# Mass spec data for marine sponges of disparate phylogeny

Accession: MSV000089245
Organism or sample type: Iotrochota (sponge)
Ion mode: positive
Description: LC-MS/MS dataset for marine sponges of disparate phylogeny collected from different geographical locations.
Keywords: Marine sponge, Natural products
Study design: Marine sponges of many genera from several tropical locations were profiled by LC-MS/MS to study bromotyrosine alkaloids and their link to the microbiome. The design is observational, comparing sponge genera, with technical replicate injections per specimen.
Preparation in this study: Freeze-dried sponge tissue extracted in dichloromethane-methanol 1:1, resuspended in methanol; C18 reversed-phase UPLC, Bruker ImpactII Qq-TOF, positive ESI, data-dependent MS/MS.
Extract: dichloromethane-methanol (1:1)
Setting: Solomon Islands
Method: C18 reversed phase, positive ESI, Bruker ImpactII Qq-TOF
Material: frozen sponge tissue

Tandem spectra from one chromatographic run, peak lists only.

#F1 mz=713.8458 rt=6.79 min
Dominant: 713.8450, 378.9480, 376.9499, 294.8791, 292.8811, 278.8841, 276.8861, 197.9676 | Intermediate: 422.9381, 420.9398, 405.9591, 403.9606, 389.9164, 387.9185, 380.9466, 361.9215, 359.9235, 352.9688, 350.9706, 332.8586, 330.8606, 319.8755, 317.8767, 296.8769, 280.8824, 240.9732, 199.9656, 84.0446

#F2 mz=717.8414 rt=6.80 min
Dominant: 717.8409, 715.8428, 378.9477, 294.8789, 278.8840 | Intermediate: 424.9358, 422.9375, 420.9400, 405.9589, 389.9163, 380.9459, 376.9497, 363.9193, 361.9214, 359.9233, 352.9683, 332.8584, 319.8746, 296.8770, 292.8811, 280.8820, 276.8859, 242.9717, 240.9734, 199.9656, 197.9676, 84.0447 | Minor: 279.8875

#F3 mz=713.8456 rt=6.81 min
Dominant: 713.8454, 378.9482, 376.9501, 294.8792, 292.8811, 278.8841, 276.8861, 197.9676 | Intermediate: 422.9383, 420.9402, 405.9591, 403.9612, 389.9168, 387.9185, 361.9217, 359.9238, 352.9688, 350.9709, 332.8586, 330.8607, 319.8758, 317.8766, 296.8778, 280.8821, 277.8896, 240.9738, 199.9658, 84.0447

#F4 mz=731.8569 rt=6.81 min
Dominant: 731.8574, 729.8589 | Intermediate: 394.9615, 392.9636, 390.9652, 368.9829, 366.9837, 364.9851, 296.8773, 294.8789, 292.8810, 280.8828, 278.8839, 276.8858, 72.0810 | Minor: 728.8655, 727.8594, 435.9711, 419.9746, 393.9659, 391.9671, 367.9868, 336.9500, 295.8820, 242.9713, 240.9735, 224.9917, 110.0713

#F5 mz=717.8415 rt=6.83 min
Dominant: 717.8415, 715.8432, 378.9477, 294.8790, 278.8840 | Intermediate: 424.9361, 422.9379, 420.9398, 389.9163, 380.9459, 376.9500, 363.9194, 361.9210, 359.9233, 352.9686, 332.8587, 330.8604, 319.8748, 296.8770, 292.8811, 280.8821, 279.8873, 276.8860, 242.9716, 240.9734, 199.9656, 197.9677, 84.0448

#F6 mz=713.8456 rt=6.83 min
Dominant: 713.8448, 378.9475, 376.9498, 361.9212, 294.8788, 292.8809, 278.8838, 276.8858, 197.9676 | Intermediate: 422.9377, 420.9398, 389.9160, 387.9180, 380.9457, 359.9231, 352.9681, 350.9706, 332.8585, 330.8604, 319.8748, 317.8765, 296.8769, 284.9635, 280.8822, 277.8896, 240.9734, 199.9656, 84.0446

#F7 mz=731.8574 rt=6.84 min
Dominant: 731.8569, 729.8588 | Intermediate: 394.9623, 392.9640, 390.9663, 368.9828, 366.9845, 364.9859, 296.8769, 294.8791, 292.8811, 278.8841, 276.8858, 72.0811 | Minor: 728.8626, 727.8621, 435.9713, 419.9738, 393.9642, 391.9669, 367.9875, 295.8833, 280.8821, 256.0330, 242.9714, 226.9890, 224.9908, 110.0714

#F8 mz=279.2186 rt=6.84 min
Dominant: 279.2184, 110.0715 | Intermediate: 111.0748 | Minor: 98.0718

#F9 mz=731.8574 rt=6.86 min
Dominant: 731.8569, 729.8584, 294.8792, 72.0810 | Intermediate: 394.9620, 392.9638, 390.9657, 368.9824, 366.9839, 364.9852, 296.8773, 292.8811, 280.8827, 278.8842, 276.8864 | Minor: 728.8644, 435.9706, 419.9750, 393.9640, 391.9669, 367.9878, 336.9506, 295.8826, 242.9713, 240.9742, 226.9893, 224.9922, 110.0711

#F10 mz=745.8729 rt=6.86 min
Dominant: 745.8724, 743.8742 | Intermediate: 449.9850, 433.9906, 408.9774, 406.9796, 404.9817, 382.9980, 380.9995, 378.9997, 350.9653, 294.8790, 86.0968 | Minor: 742.8799, 741.8759, 451.9840, 447.9872, 407.9834, 382.0031, 380.0023, 376.9869, 370.0592, 368.0597, 348.9674, 296.8775, 292.8810, 278.8839, 87.1032

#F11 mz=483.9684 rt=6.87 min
Dominant: 468.9539, 467.9548, 466.9550, 124.0506, 110.0714 | Intermediate: 469.9537, 469.4555, 468.4565, 467.4574, 465.9576, 460.9657, 278.8836, 127.0980, 125.0534, 98.0715 | Minor: 482.2916, 466.4583, 457.9515, 276.8865, 124.0869, 112.0503

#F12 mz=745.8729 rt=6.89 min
Dominant: 745.8714, 743.8731 | Intermediate: 449.9849, 433.9901, 408.9768, 406.9787, 404.9807, 382.9976, 380.9990, 378.9988, 350.9651, 294.8786, 86.0966 | Minor: 742.8782, 741.8746, 451.9828, 447.9868, 407.9823, 382.0026, 376.9860, 370.0583, 368.0603, 352.9628, 348.9676, 296.8767, 292.8809, 278.8838, 87.1034

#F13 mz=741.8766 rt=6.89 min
Dominant: 741.8752, 406.9786, 404.9803, 380.9991, 379.0002, 86.0965 | Intermediate: 449.9846, 447.9863, 433.9896, 431.9916, 408.9768, 407.9820, 405.9839, 382.9973, 382.0024, 380.0038, 376.9861, 368.0603, 350.9649, 348.9668, 294.8785, 292.8806, 278.8836, 276.8855, 270.0484, 87.1034 | Minor: 240.9730, 224.9911

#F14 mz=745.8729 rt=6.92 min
Dominant: 745.8722, 743.8738 | Intermediate: 449.9852, 433.9903, 408.9774, 406.9794, 404.9811, 382.9979, 380.9996, 378.9988, 350.9654, 294.8791, 86.0968 | Minor: 742.8784, 741.8758, 451.9835, 447.9875, 407.9824, 382.0026, 376.9862, 370.0593, 368.0611, 352.9641, 348.9675, 296.8772, 292.8814, 278.8842, 87.1035

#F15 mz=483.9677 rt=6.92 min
Dominant: 468.9534, 467.9543, 466.9554, 124.0506, 110.0713 | Intermediate: 469.9531, 469.4549, 468.4561, 467.4572, 465.9570, 127.0981, 125.0538, 98.0713 | Minor: 483.9691, 470.4544, 466.4575, 462.9638, 460.9632, 459.9492, 458.9529, 457.9514, 278.8842, 276.8855, 112.0506, 111.0744, 109.0634

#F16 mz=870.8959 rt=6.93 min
Dominant: 110.0713 | Intermediate: 870.8940, 868.8959, 111.0741 | Minor: 532.0013, 506.0229, 448.9644, 422.9378, 137.0824, 127.0978, 109.0635, 98.0715

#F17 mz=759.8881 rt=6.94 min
Dominant: 759.8884, 757.8903, 422.9380, 337.9578 | Intermediate: 465.9993, 464.0012, 462.0032, 448.0063, 424.9361, 420.9953, 420.9398, 418.9970, 395.0152, 389.9168, 378.9307, 376.9326, 374.9345, 339.9558, 338.9588, 336.9535, 335.9601, 332.8586, 294.8794, 292.8816, 280.8820, 278.8842, 276.8864, 84.0448

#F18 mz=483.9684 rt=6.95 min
Dominant: 468.9540, 467.9549, 466.9555, 124.0507, 110.0715 | Intermediate: 469.9533, 469.4551, 468.4564, 467.4575, 465.9573, 127.0978, 125.0536, 98.0714 | Minor: 483.9681, 470.4550, 466.4592, 460.9632, 458.9543, 457.9541, 278.8845, 276.8868, 112.0508, 111.0750, 109.0640

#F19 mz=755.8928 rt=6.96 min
Dominant: 755.8922, 464.0007, 462.0027, 422.9379, 420.9398, 337.9575, 335.9597, 278.8840, 276.8860 | Intermediate: 448.0059, 446.0078, 420.9950, 418.9968, 395.0151, 393.0154, 389.9163, 387.9182, 376.9324, 374.9343, 339.9556, 338.9597, 336.9558, 334.9519, 294.8793, 292.8812, 280.8822, 236.9911, 127.0503

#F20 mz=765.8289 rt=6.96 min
Dominant: 763.8849, 762.8892, 761.8865, 424.9359, 339.9557, 280.8820 | Intermediate: 763.8300, 465.9990, 464.0013, 425.9391, 423.9414, 422.9932, 422.9378, 391.9143, 378.9305, 376.9324, 340.9589, 338.9547, 337.9580, 334.8567, 296.8772, 294.8792, 278.8842 | Minor: 765.8275, 397.0141, 389.9169, 238.9894, 127.0506

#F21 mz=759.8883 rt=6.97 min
Dominant: 759.8888, 757.8898, 339.9558, 337.9578, 335.9602, 278.8841 | Intermediate: 755.8912, 465.9991, 464.0009, 462.0031, 448.0063, 424.9359, 422.9379, 420.9952, 420.9400, 418.9972, 395.0152, 389.9164, 376.9323, 338.9586, 336.9530, 294.8792, 292.8816, 280.8821, 276.8863, 236.9913, 127.0505 | Minor: 756.8942

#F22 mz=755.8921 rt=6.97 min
Dominant: 755.8918, 420.9396, 337.9576, 335.9597, 278.8840, 276.8860 | Intermediate: 464.0007, 462.0027, 448.0060, 446.0080, 422.9377, 420.9950, 418.9968, 395.0150, 393.0153, 389.9160, 387.9182, 374.9341, 339.9558, 338.9600, 336.9562, 334.9518, 294.8790, 292.8814, 280.8821, 236.9912, 127.0503 | Minor: 317.8766

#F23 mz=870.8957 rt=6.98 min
Dominant: 110.0714 | Intermediate: 870.8958, 868.8980, 111.0743 | Minor: 534.0003, 532.0024, 530.0037, 506.0234, 448.9648, 422.9378, 137.0823, 127.0979, 109.0636, 98.0716

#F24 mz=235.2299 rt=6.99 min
Dominant: 235.2297 | Minor: 214.2060

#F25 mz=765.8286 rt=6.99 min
Dominant: 763.8854, 762.8896, 761.8869, 339.9555, 280.8820 | Intermediate: 465.9987, 464.0008, 424.9359, 422.9931, 422.9378, 391.9144, 378.9305, 376.9325, 340.9588, 338.9546, 337.9579, 296.8770, 294.8791, 278.8842, 127.0504 | Minor: 763.8326, 467.0019, 425.9396, 420.9950, 397.0138, 389.9166, 334.8567, 238.9893

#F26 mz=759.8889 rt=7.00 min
Dominant: 759.8900, 757.8909, 422.9380, 339.9557, 337.9578, 335.9601, 278.8841 | Intermediate: 756.8953, 755.8915, 465.9989, 464.0010, 462.0028, 448.0060, 424.9362, 420.9952, 420.9399, 418.9971, 395.0151, 389.9165, 338.9588, 336.9533, 334.9523, 294.8792, 280.8823, 276.8862, 238.9895, 236.9915, 127.0505

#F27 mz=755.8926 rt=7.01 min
Dominant: 755.8917, 337.9576, 335.9597, 278.8839, 276.8859 | Intermediate: 464.0006, 462.0025, 448.0055, 446.0079, 422.9376, 420.9951, 420.9395, 418.9968, 395.0154, 393.0154, 389.9161, 387.9183, 339.9554, 338.9594, 336.9555, 334.9519, 294.8792, 292.8807, 280.8821, 236.9912, 127.0503 | Minor: 463.0060, 424.9358

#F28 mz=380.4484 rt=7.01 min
Dominant: 296.8770, 294.8791, 292.8813, 278.8840 | Intermediate: 380.4475, 364.9360, 363.9366, 362.9380, 337.9585, 335.9599, 306.8789, 295.8823, 291.8562, 280.8822, 276.8864, 199.9657, 197.9676, 170.9447, 84.0449 | Minor: 364.4388, 363.4389, 339.9550, 308.8773, 293.8846, 293.8535, 289.8578, 240.9732, 172.9420

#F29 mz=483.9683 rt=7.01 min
Dominant: 467.9548, 124.0507, 110.0714 | Intermediate: 469.9542, 469.4544, 468.9535, 468.4555, 467.4579, 466.9558, 465.9572, 127.0979, 125.0536, 98.0717 | Minor: 470.4542, 466.4583, 462.9643, 460.9648, 458.9617, 153.0770, 112.0513, 111.0749, 109.0636, 97.0638

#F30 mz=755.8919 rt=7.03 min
Dominant: 755.8914, 337.9575, 335.9597, 278.8839, 276.8859 | Intermediate: 464.0009, 462.0026, 448.0060, 446.0079, 422.9377, 420.9952, 420.9399, 418.9968, 395.0154, 393.0152, 389.9164, 387.9182, 339.9556, 338.9595, 336.9560, 334.9519, 294.8790, 292.8812, 280.8820, 236.9912, 127.0503 | Minor: 465.9993, 317.8764

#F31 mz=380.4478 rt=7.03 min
Dominant: 296.8770, 294.8789, 292.8809, 278.8840 | Intermediate: 380.4479, 364.9354, 363.9365, 362.9374, 339.9559, 337.9574, 306.8780, 295.8824, 291.8554, 280.8820, 276.8854, 199.9658, 197.9673, 172.9420, 170.9452, 84.0451 | Minor: 363.4403, 335.9595, 319.8731, 304.8793, 293.8832, 293.8532, 289.8582, 111.0556

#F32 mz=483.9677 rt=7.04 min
Dominant: 467.9551, 124.0507, 110.0714 | Intermediate: 469.9538, 469.4548, 468.9545, 468.4564, 467.4575, 466.9557, 465.9581, 127.0980, 98.0715 | Minor: 470.4560, 466.4586, 462.9627, 460.9643, 458.9630, 278.8845, 125.0530, 112.0503, 111.0745, 109.0638, 97.0641

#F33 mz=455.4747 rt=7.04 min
Dominant: 296.8775, 294.8788, 292.8802, 110.0715 | Intermediate: 455.4745, 438.9642, 333.9242, 319.8756, 295.8832, 291.8559, 287.0274, 286.0281, 242.9714, 240.9719, 225.9501, 167.1297, 127.0982, 124.0503, 98.0714 | Minor: 416.9616, 332.8589, 308.8770, 306.8795, 293.8524, 285.0288, 227.9499, 71.0495

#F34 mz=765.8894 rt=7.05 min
Dominant: 763.8853, 762.8892, 761.8865, 339.9555, 337.9576, 280.8819 | Intermediate: 467.0015, 465.9988, 464.0007, 424.9356, 422.9929, 422.9377, 391.9140, 340.9587, 338.9544, 296.8771, 281.8854, 278.8839, 238.9891, 127.0504 | Minor: 425.9393, 420.9947, 397.0138, 336.9504, 334.8567, 321.8725, 294.8788, 199.9655

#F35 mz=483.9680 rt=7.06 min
Dominant: 467.9541, 124.0506, 110.0714 | Intermediate: 469.9532, 469.4542, 468.9530, 468.4550, 467.4560, 466.9547, 465.9569, 127.0979, 125.0541, 98.0717 | Minor: 470.4532, 466.4573, 462.9633, 460.9637, 458.9613, 294.8789, 278.8850, 112.0502, 111.0750, 109.0637, 97.0636

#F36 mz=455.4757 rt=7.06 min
Dominant: 296.8768, 294.8784, 292.8808, 110.0716 | Intermediate: 455.4756, 452.9497, 438.9660, 420.9217, 416.9621, 332.8590, 319.8754, 295.8811, 291.8557, 286.0274, 242.9709, 240.9726, 167.1292, 127.0981, 124.0509, 111.0747, 98.0717, 71.0496 | Minor: 437.9648, 306.8793, 287.0260, 227.9488, 225.9503

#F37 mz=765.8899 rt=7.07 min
Dominant: 763.8841, 762.8882, 761.8853, 339.9550, 337.9575, 280.8816 | Intermediate: 465.9982, 464.0004, 424.9352, 422.9928, 422.9373, 391.9139, 340.9582, 338.9545, 296.8769, 281.8852, 278.8837, 238.9890, 127.0502 | Minor: 467.0012, 425.9389, 420.9945, 397.0131, 336.9503, 321.8722, 294.8792, 279.8869, 199.9655

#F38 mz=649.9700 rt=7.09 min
Dominant: 649.9689, 647.9704, 381.0000 | Intermediate: 406.9796, 382.9980, 379.0019, 200.9737, 198.9753, 86.0968 | Minor: 433.9924, 408.9767, 404.9807, 384.0021, 382.0030, 380.0065, 352.9625, 350.9650, 348.9670, 272.0468, 270.0487, 226.9886, 225.9860, 224.9909, 147.0679, 124.0518, 110.0712, 87.1031

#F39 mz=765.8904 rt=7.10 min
Dominant: 763.8847, 762.8889, 761.8860, 339.9552, 337.9576, 280.8816 | Intermediate: 467.0011, 465.9987, 464.0002, 424.9355, 422.9926, 422.9375, 391.9143, 340.9584, 338.9542, 296.8768, 281.8853, 278.8836, 238.9889, 127.0502 | Minor: 425.9387, 420.9947, 397.0132, 336.9503, 334.8560, 321.8723, 279.8875, 199.9655

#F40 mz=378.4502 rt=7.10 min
Dominant: 296.8768, 294.8791, 292.8806, 278.8844 | Intermediate: 364.9359, 363.9372, 362.9377, 337.9577, 335.9602, 306.8785, 295.8828, 291.8556, 289.8574, 280.8820, 276.8865, 199.9662, 197.9677, 170.9445, 84.0446 | Minor: 364.4384, 339.9546, 332.8588, 304.8810, 293.8836, 293.8539, 240.9734, 172.9420, 98.0963

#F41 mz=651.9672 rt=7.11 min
Dominant: 651.9658, 649.9678, 380.9998 | Intermediate: 648.9731, 406.9793, 382.9978, 382.0032, 379.0016, 200.9732, 198.9755, 86.0967 | Minor: 408.9772, 404.9809, 384.0010, 380.0051, 352.9636, 350.9652, 272.0471, 270.0492, 226.9889, 147.0676, 87.1029

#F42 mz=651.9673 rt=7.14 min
Dominant: 651.9662, 649.9681, 380.9995 | Intermediate: 648.9731, 406.9789, 382.9977, 382.0027, 379.0016, 200.9731, 198.9751, 86.0967 | Minor: 408.9772, 384.0009, 380.0049, 352.9636, 350.9651, 272.0467, 87.1030

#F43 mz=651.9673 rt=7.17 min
Dominant: 651.9671, 649.9689, 380.9999 | Intermediate: 648.9738, 406.9795, 382.9981, 382.0031, 379.0019, 200.9735, 198.9756, 86.0967 | Minor: 408.9774, 384.0016, 380.0050, 352.9639, 350.9656, 272.0472, 270.0492, 87.1027

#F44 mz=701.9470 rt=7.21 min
Dominant: 701.9454, 296.8768, 294.8786, 292.8806, 280.8816, 278.8833, 276.8853, 127.0976, 110.0714 | Intermediate: 699.9493, 699.8461, 687.9308, 686.9303, 686.4350, 685.9308, 685.4333, 684.9340, 424.9348, 422.9373, 406.9423, 389.9158, 326.0368, 295.8824, 279.8876, 240.9728, 124.0508, 98.0716

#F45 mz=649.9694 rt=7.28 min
Dominant: 649.9670, 647.9686, 380.9988 | Intermediate: 406.9782, 382.9969, 382.0024, 379.0009, 200.9729, 198.9749, 86.0965 | Minor: 433.9899, 408.9764, 407.9810, 404.9804, 383.9998, 380.0038, 352.9630, 350.9645, 348.9666, 272.0465, 270.0483, 226.9884, 225.9872, 224.9902, 199.9782, 147.0680, 87.1028, 84.0807

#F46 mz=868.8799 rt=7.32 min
Dominant: 868.8779, 866.8799, 138.0659, 112.0868, 110.0713, 95.0604 | Intermediate: 531.9821, 530.9880, 529.9846, 527.9864, 504.0060, 446.9487, 422.9362, 294.8777, 292.8794, 278.8833, 264.8675, 96.0634 | Minor: 506.0046, 502.0084, 444.9489, 420.9397, 296.8769, 276.8853, 266.8658, 262.8698, 139.0693, 127.0975

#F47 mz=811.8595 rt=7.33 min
Dominant: 110.0713 | Intermediate: 811.8559, 809.8631, 807.8721, 420.9395, 385.9426, 127.0977, 98.0707 | Minor: 808.8765, 793.8468, 791.8472, 460.9622, 339.9554, 278.8839, 162.1124, 153.0759, 151.0611, 111.0742

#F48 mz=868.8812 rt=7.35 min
Dominant: 868.8779, 866.8801, 529.9857, 138.0662, 112.0871, 110.0712, 95.0604 | Intermediate: 531.9844, 530.9877, 527.9877, 504.0052, 446.9503, 422.9360, 393.9472, 294.8785, 292.8803, 264.8685, 96.0628 | Minor: 864.8809, 853.8673, 851.8674, 502.0054, 391.9483, 296.8752, 278.8844, 262.8698, 139.0692, 98.0713

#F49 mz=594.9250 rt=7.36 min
Dominant: 594.9229, 110.0712 | Intermediate: 593.4247, 592.9227, 585.9174, 460.9640, 395.0160, 339.9563, 337.9573, 335.9590, 294.8781, 278.8831, 276.8866, 153.0777, 127.0979, 98.0716 | Minor: 592.0154, 586.9164, 584.9214, 391.9313, 349.9570, 280.8828, 111.0744

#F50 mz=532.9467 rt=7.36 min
Dominant: 110.0713 | Intermediate: 532.9449, 525.9380, 524.9385, 523.9426, 460.9643, 458.9655, 294.8792, 278.8835, 127.0977, 111.0744, 98.0713 | Minor: 526.9361, 462.9630, 296.8752, 198.9761

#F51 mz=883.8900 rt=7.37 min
Dominant: 110.0713 | Intermediate: 883.8892, 881.8906, 153.0772, 127.0980, 111.0741 | Minor: 879.8928, 544.9975, 542.9985, 519.0175, 461.9606, 422.9380, 167.0926, 109.0635, 98.0716
